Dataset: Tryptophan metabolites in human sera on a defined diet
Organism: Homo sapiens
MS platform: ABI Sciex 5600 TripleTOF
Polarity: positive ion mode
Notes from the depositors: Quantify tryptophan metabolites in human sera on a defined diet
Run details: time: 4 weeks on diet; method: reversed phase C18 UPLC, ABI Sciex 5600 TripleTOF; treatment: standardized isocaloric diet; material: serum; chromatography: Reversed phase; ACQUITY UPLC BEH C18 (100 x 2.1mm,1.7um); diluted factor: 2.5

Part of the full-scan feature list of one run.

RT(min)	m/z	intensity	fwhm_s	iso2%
6.37	153.038	8.8e2	9	-
6.37	175.052	7.8e2	9	-
6.40	188.090	7.0e2	14	-
6.44	197.137	2.0e3	21	-
6.44	255.148	1.3e3	11	-
6.44	286.234	1.0e3	11	-
6.48	352.352	7.0e2	14	-
6.52	241.130	7.8e3	11	-
6.52	201.132	3.4e3	9	-
6.60	303.207	7.2e3	12	-
6.71	239.117	1.2e4	7	-
6.71	299.180	3.0e3	9	-
6.71	173.098	8.7e2	9	-
6.75	153.038	1.8e3	9	-
6.75	175.051	1.5e3	11	-
6.75	226.040	8.9e2	11	-
6.75	347.243	8.3e2	14	-
6.86	224.149	4.6e3	7	-
6.86	139.124	7.7e2	11	-
6.98	327.265	1.8e3	9	-
6.98	273.197	1.3e3	12	-
6.98	310.236	1.2e3	16	-
6.98	117.945	8.1e2	28	-
6.98	352.353	6.8e2	37	-
7.09	153.141	7.0e2	9	-
7.17	134.102	1.1e3	9	-
7.17	181.116	7.3e2	11	-
7.25	176.088	2.9e3	9	-
7.25	130.077	2.6e3	11	-
7.25	255.186	1.0e3	9	-
7.29	185.133	1.1e3	14	-
7.36	271.183	1.6e3	11	-
7.40	171.118	7.8e3	7	-
7.40	211.116	7.6e3	7	-
7.40	97.109	2.6e3	9	-
7.40	195.119	2.0e3	9	-
7.40	153.106	1.1e3	9	-
7.40	107.094	1.1e3	9	-
7.40	135.092	9.5e2	7	-
7.40	157.101	9.0e2	7	-
7.40	143.120	8.5e2	7	-
7.40	109.110	6.9e2	9	-
7.44	125.107	6.3e3	7	-
7.44	283.081	4.2e3	7	-
7.44	273.199	2.7e3	9	-
7.44	169.102	1.8e3	7	-
7.44	311.181	1.7e3	14	-
7.44	187.115	1.6e3	7	-
7.48	255.148	1.5e4	14	4
7.48	215.150	1.1e4	16	2
7.48	271.120	7.9e2	11	-
7.52	233.163	2.9e3	7	-
7.52	129.066	2.0e3	7	-
7.52	327.113	1.5e3	9	-
7.52	147.078	1.1e3	7	-
7.52	197.137	1.1e3	16	-
7.52	101.068	9.8e2	7	-
7.52	111.053	7.4e2	9	-
7.55	310.236	3.1e3	11	-
7.55	242.166	9.8e2	14	-
7.59	186.167	8.0e3	9	-
7.59	208.152	7.4e3	9	-
7.59	169.138	4.4e3	9	-
7.59	226.164	9.4e2	9	-
7.59	300.178	7.7e2	28	-
7.59	157.100	7.7e2	12	-
7.67	273.199	1.5e4	7	-
7.67	317.225	1.2e4	7	-
7.67	255.186	6.7e3	9	-
7.67	195.118	1.2e3	12	-
7.67	169.103	7.1e2	7	-
7.82	299.180	1.5e3	9	-
7.82	259.183	1.1e3	11	-
7.90	365.284	3.2e3	14	-
7.90	139.124	8.4e2	9	-
7.90	166.102	8.2e2	18	-
7.90	311.182	7.6e2	7	-
7.94	405.293	6.8e2	23	-
7.98	333.183	5.1e3	14	-
8.05	195.119	2.0e3	11	-
8.05	109.110	1.0e3	11	-
8.09	278.204	7.3e2	14	-
8.13	198.168	1.3e4	7	-
8.13	180.156	2.3e3	7	-
8.13	153.142	8.5e2	7	-
8.13	267.150	7.4e2	14	-
8.36	139.124	2.2e3	7	-
8.40	224.185	3.2e3	7	-
8.40	278.203	2.1e3	11	-
8.40	158.976	1.6e3	44	-
8.40	112.965	1.0e3	44	-
8.44	333.183	1.2e4	9	-
8.44	303.229	4.2e3	9	-
8.44	325.286	3.7e3	9	-
8.44	365.283	3.3e3	9	-
8.66	229.166	1.2e5	9	-
8.66	269.164	8.0e4	9	3
8.66	230.169	3.6e4	9	-
8.66	171.118	1.2e4	9	-
8.66	247.180	1.2e4	9	-
8.66	125.107	6.1e3	9	-
8.66	211.154	2.3e3	9	-
8.66	97.108	1.8e3	9	-
8.66	292.244	1.0e3	9	-
8.66	153.105	9.0e2	21	-
8.66	215.081	7.3e2	11	-
8.74	185.135	1.9e3	9	-
8.74	139.124	1.4e3	9	-
8.78	291.150	1.2e3	11	-
8.78	172.122	1.1e3	11	-
8.78	341.130	1.0e3	18	-
8.78	126.110	8.3e2	11	-
8.78	124.976	7.6e2	41	-
8.78	268.319	7.5e2	11	-
8.86	292.220	1.0e4	9	-
8.86	186.076	8.8e2	25	-
8.86	157.982	8.7e2	14	-
8.86	128.963	8.2e2	11	-
8.86	293.167	7.7e2	16	-
8.86	98.969	7.2e2	32	-
8.86	118.096	6.8e2	16	-
8.93	314.268	5.4e3	9	-
9.05	165.143	1.9e3	11	-
9.05	147.130	1.1e3	11	-
9.09	200.185	1.7e4	11	-
9.09	222.169	1.7e4	11	-
9.09	183.156	7.0e3	11	2
9.09	240.182	1.4e3	11	-
9.28	339.304	8.6e2	18	-
9.32	212.185	6.2e4	9	-
9.32	252.184	3.0e4	14	-
9.32	295.184	2.0e3	9	-
9.32	273.200	7.1e2	9	-
9.39	223.117	5.6e3	9	-
9.39	201.133	2.3e3	9	-
9.43	209.139	2.0e3	11	-
9.55	292.220	1.9e3	14	-
9.55	270.235	6.8e2	14	-
9.58	232.160	6.9e2	9	-
9.66	283.182	9.5e3	7	-
9.66	243.185	6.7e3	9	-
9.66	261.198	4.1e3	11	-
9.66	157.101	1.4e3	11	-
9.74	327.214	9.2e3	7	-
9.74	347.269	7.4e3	9	9
9.74	287.216	6.3e3	7	-
9.74	328.283	2.1e3	9	-
9.74	96.968	1.6e3	60	-
9.74	229.167	1.2e3	9	-
9.74	350.293	1.1e3	11	-
9.74	358.147	6.7e2	14	-
9.78	325.285	5.6e3	11	-
9.78	285.199	6.9e2	11	-
9.81	316.283	2.3e3	9	-
9.85	243.184	9.1e3	7	-
9.85	283.182	7.4e3	7	-
9.97	225.133	7.7e3	7	-
9.97	185.135	5.4e3	9	-
9.97	125.107	2.3e3	7	-
9.97	112.965	1.3e3	18	-
9.97	153.105	1.1e3	9	-
9.97	117.944	8.2e2	48	-
9.97	135.092	8.0e2	9	-
9.97	157.137	7.7e2	11	-
9.97	124.976	7.0e2	32	-
10.04	153.142	8.0e2	16	-
10.08	329.226	7.7e2	23	-
10.20	383.334	4.0e3	16	-
10.20	340.211	2.2e3	18	-
10.20	172.149	1.2e3	18	-
10.20	155.121	7.2e2	25	-
10.27	295.184	1.1e3	18	-
10.31	327.214	7.2e2	14	-
10.35	315.168	2.7e3	9	-
10.35	237.135	9.0e2	11	-
10.35	330.300	7.2e2	14	-
10.43	214.202	5.0e4	9	-
10.43	236.186	4.0e4	11	-
10.43	197.173	1.3e4	9	-
10.43	179.160	5.5e3	9	-
10.43	254.200	3.1e3	18	-
10.43	161.147	3.0e3	11	-
10.43	383.335	1.1e3	11	-
10.43	213.168	1.0e3	16	-
10.43	95.093	9.7e2	14	-
10.50	226.203	8.9e3	7	-
10.50	266.201	5.0e3	9	-
10.50	244.216	3.0e3	7	-
10.54	369.393	1.1e3	41	-
10.58	361.286	8.3e3	11	-
10.58	339.302	3.7e3	9	-
10.70	383.213	8.2e2	7	-
10.73	342.302	2.8e3	9	-
10.81	297.198	1.4e5	9	-
10.81	257.201	1.4e5	9	-
10.81	275.214	1.2e5	9	-
10.81	258.205	6.6e4	9	-
10.81	298.203	5.3e4	9	-
10.81	171.117	2.5e4	9	-
10.81	125.106	7.3e3	9	-
